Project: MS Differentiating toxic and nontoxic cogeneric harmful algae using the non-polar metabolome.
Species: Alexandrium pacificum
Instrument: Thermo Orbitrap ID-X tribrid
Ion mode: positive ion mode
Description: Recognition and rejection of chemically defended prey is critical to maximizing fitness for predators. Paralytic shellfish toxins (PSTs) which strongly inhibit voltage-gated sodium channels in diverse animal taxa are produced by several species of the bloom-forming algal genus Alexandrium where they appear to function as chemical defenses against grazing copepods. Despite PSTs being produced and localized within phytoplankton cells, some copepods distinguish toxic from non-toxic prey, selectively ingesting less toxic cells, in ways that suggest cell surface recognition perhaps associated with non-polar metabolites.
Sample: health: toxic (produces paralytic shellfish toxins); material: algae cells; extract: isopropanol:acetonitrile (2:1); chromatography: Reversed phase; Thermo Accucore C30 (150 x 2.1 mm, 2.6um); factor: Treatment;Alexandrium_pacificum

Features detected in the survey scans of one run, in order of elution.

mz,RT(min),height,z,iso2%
426.394,1.81,2.5e6,1,-
440.410,1.81,1.6e6,1,-
680.379,1.81,9.9e5,1,18
834.579,1.81,6.2e5,1,-
790.552,1.82,1.2e6,1,-
500.395,1.82,8.7e5,-,-
458.384,1.82,8.3e5,1,-
556.421,1.82,6.1e5,-,-
746.526,1.83,2.3e6,1,10
702.500,1.84,4.3e6,1,8
414.358,1.85,2.2e6,1,-
456.405,1.85,1.1e6,-,-
564.390,1.85,1.0e6,1,-
291.232,1.85,8.1e5,-,-
586.431,1.85,5.4e5,1,-
284.331,1.86,2.4e6,1,-
448.290,1.86,1.7e6,1,-
403.233,1.86,7.7e5,-,-
854.584,1.86,6.7e5,1,-
574.326,1.86,5.6e5,1,-
360.362,1.87,1.2e6,-,-
528.426,1.87,9.1e5,1,-
554.441,1.87,5.7e5,1,-
810.558,1.87,1.1e6,1,11
514.410,1.87,9.3e5,1,-
554.426,1.87,8.1e5,-,-
575.377,1.87,6.4e5,1,31
598.453,1.87,5.6e5,1,-
766.531,1.88,1.6e6,1,15
370.332,1.88,1.5e6,1,-
325.274,1.88,1.3e6,1,-
531.350,1.88,1.2e6,1,16
484.400,1.88,9.0e5,-,-
412.378,1.88,8.4e5,-,-
275.201,1.88,7.8e5,1,-
307.227,1.89,3.0e6,1,-
722.505,1.89,2.2e6,1,14
352.285,1.89,1.5e6,1,-
487.324,1.89,1.2e6,-,-
510.400,1.89,9.6e5,1,-
512.356,1.89,8.7e5,-,-
678.479,1.90,3.5e6,1,-
534.400,1.90,2.5e6,1,-
394.316,1.90,2.3e6,1,-
443.298,1.90,1.9e6,1,-
422.348,1.90,1.7e6,1,-
466.374,1.90,1.6e6,1,-
399.272,1.90,1.5e6,1,-
377.290,1.90,1.2e6,1,-
227.201,1.90,7.7e5,1,-
355.284,1.90,6.6e5,1,-
712.442,1.90,6.1e5,1,-
381.300,1.90,5.7e5,-,-
634.453,1.91,3.0e6,1,-
641.188,1.91,1.8e6,1,10
297.242,1.91,1.6e6,1,-
426.358,1.91,9.5e5,1,-
319.224,1.91,9.2e5,1,-
342.300,1.91,8.0e5,1,-
825.557,1.91,5.9e5,-,-
279.232,1.92,1.2e6,1,-
590.426,1.93,2.7e6,1,-
360.362,1.94,2.7e6,1,-
546.400,1.94,2.7e6,1,-
607.183,1.94,1.7e6,1,15
685.251,1.94,7.4e5,1,-
482.420,1.94,6.9e5,1,-
502.374,1.95,2.0e6,1,-
428.373,1.95,1.4e6,1,-
468.405,1.95,1.0e6,1,-
391.263,1.95,1.0e6,1,-
540.426,1.95,5.8e5,-,-
442.389,1.96,3.9e6,1,4
458.348,1.96,1.5e6,1,-
397.331,1.96,1.4e6,1,-
470.420,1.96,9.3e5,1,-
486.379,1.96,9.0e5,1,-
510.452,1.96,7.9e5,1,-
440.373,1.96,7.5e5,-,-
530.405,1.96,7.2e5,1,-
496.436,1.96,6.6e5,1,-
400.342,1.97,2.1e6,1,-
484.436,1.97,1.2e6,1,-
542.442,1.97,6.9e5,1,-
419.313,1.97,6.7e5,-,-
572.452,1.97,5.3e5,-,-
456.368,1.98,2.6e6,1,-
470.384,1.98,1.8e6,1,-
384.347,1.98,1.4e6,-,-
498.415,1.98,1.1e6,1,-
337.237,1.98,9.1e5,1,-
325.358,1.98,8.5e5,-,-
369.264,1.98,8.5e5,-,-
386.290,1.98,8.4e5,1,-
341.248,1.98,8.4e5,-,-
526.447,1.98,8.2e5,1,-
540.462,1.98,7.4e5,-,-
472.400,1.98,6.3e5,-,-
556.457,1.98,6.2e5,1,-
440.410,1.98,5.4e5,1,-
365.269,1.98,5.3e5,-,-
357.242,1.98,1.2e6,1,-
402.300,1.98,8.1e5,-,-
840.477,2.00,7.7e5,1,-
590.390,2.00,7.5e5,-,-
1001.722,2.01,2.4e6,1,-
702.536,2.02,6.3e5,1,-
648.891,2.03,2.0e6,-,-
963.567,2.03,2.0e6,2,-
1278.745,2.03,1.9e6,1,39
535.321,2.03,1.4e6,1,-
377.236,2.03,1.3e6,-,-
580.343,2.03,8.0e5,1,-
746.563,2.03,5.5e5,1,-
311.294,2.04,1.6e6,-,-
614.484,2.04,1.4e6,1,-
658.510,2.04,9.4e5,1,-
630.379,2.04,6.4e5,1,-
574.395,2.04,5.6e5,-,-
510.342,2.05,6.9e5,-,-
604.406,2.05,5.5e5,-,-
482.405,2.06,1.7e6,1,59
526.431,2.06,1.7e6,1,-
570.458,2.06,1.6e6,1,-
688.521,2.06,7.6e5,1,-
732.484,2.06,6.7e5,-,-
430.389,2.06,6.0e5,-,-
356.352,2.06,5.9e5,-,-
438.379,2.07,1.4e6,-,-
718.468,2.07,1.1e6,-,-
644.494,2.07,8.6e5,-,-
616.442,2.07,6.4e5,-,-
500.395,2.07,6.3e5,-,-
394.353,2.07,6.2e5,-,-
615.404,2.07,6.0e5,-,-
516.389,2.08,2.0e6,1,-
588.411,2.08,1.2e6,1,-
600.468,2.08,9.6e5,1,-
540.462,2.08,8.6e5,-,-
454.389,2.08,8.1e5,1,-
354.300,2.08,5.3e5,-,-
530.348,2.08,5.3e5,-,-
570.436,2.08,5.3e5,-,-
391.263,2.09,1.5e6,1,-
607.183,2.09,1.5e6,1,-
656.235,2.09,1.2e6,1,-
512.431,2.09,1.2e6,-,-
309.242,2.09,9.6e5,1,-
556.442,2.09,1.1e6,1,-
500.431,2.09,6.9e5,-,-
444.368,2.09,6.4e5,-,-
410.257,2.09,6.0e5,-,-
285.290,2.10,2.9e6,1,-
746.520,2.10,1.7e6,1,-
587.321,2.10,1.3e6,1,90
512.416,2.10,1.3e6,1,-
641.188,2.10,1.3e6,1,-
472.363,2.10,1.3e6,1,-
701.246,2.10,1.3e6,1,-
414.358,2.10,1.1e6,-,-
379.321,2.10,7.9e5,1,-
415.212,2.10,6.4e5,-,-
702.479,2.10,6.0e5,1,-
532.384,2.10,5.9e5,-,-
635.467,2.11,1.8e6,-,-
626.426,2.11,1.5e6,1,-
468.389,2.11,9.9e5,-,-
630.511,2.11,8.7e5,-,-
369.300,2.11,6.5e5,-,-
391.282,2.11,5.6e5,-,-
735.498,2.12,1.9e6,1,-
730.543,2.12,1.3e6,1,-
426.394,2.13,1.3e6,1,-
424.363,2.13,9.1e5,-,-
774.515,2.13,7.4e5,-,-
381.336,2.14,2.6e6,1,-
618.379,2.14,1.6e6,1,-
468.441,2.14,1.4e6,1,-
548.301,2.14,1.2e6,-,-
482.457,2.14,9.5e5,1,-
398.363,2.14,9.1e5,1,-
531.274,2.14,8.7e5,-,-
576.332,2.14,8.6e5,1,-
542.442,2.14,8.3e5,-,-
748.553,2.14,7.9e5,-,-
774.557,2.14,7.9e5,1,-
380.337,2.14,7.8e5,-,-
465.369,2.14,7.3e5,-,-
632.395,2.14,7.0e5,1,-
628.478,2.14,6.3e5,-,-
584.452,2.14,5.6e5,-,-
835.529,2.15,3.3e6,1,15
830.574,2.15,1.9e6,1,-
848.584,2.15,1.6e6,1,-
730.531,2.15,1.2e6,1,-
853.540,2.15,1.2e6,1,31
834.533,2.15,9.3e5,-,-
446.307,2.15,9.2e5,-,-
409.331,2.15,6.8e5,1,-
744.505,2.16,3.1e6,1,-
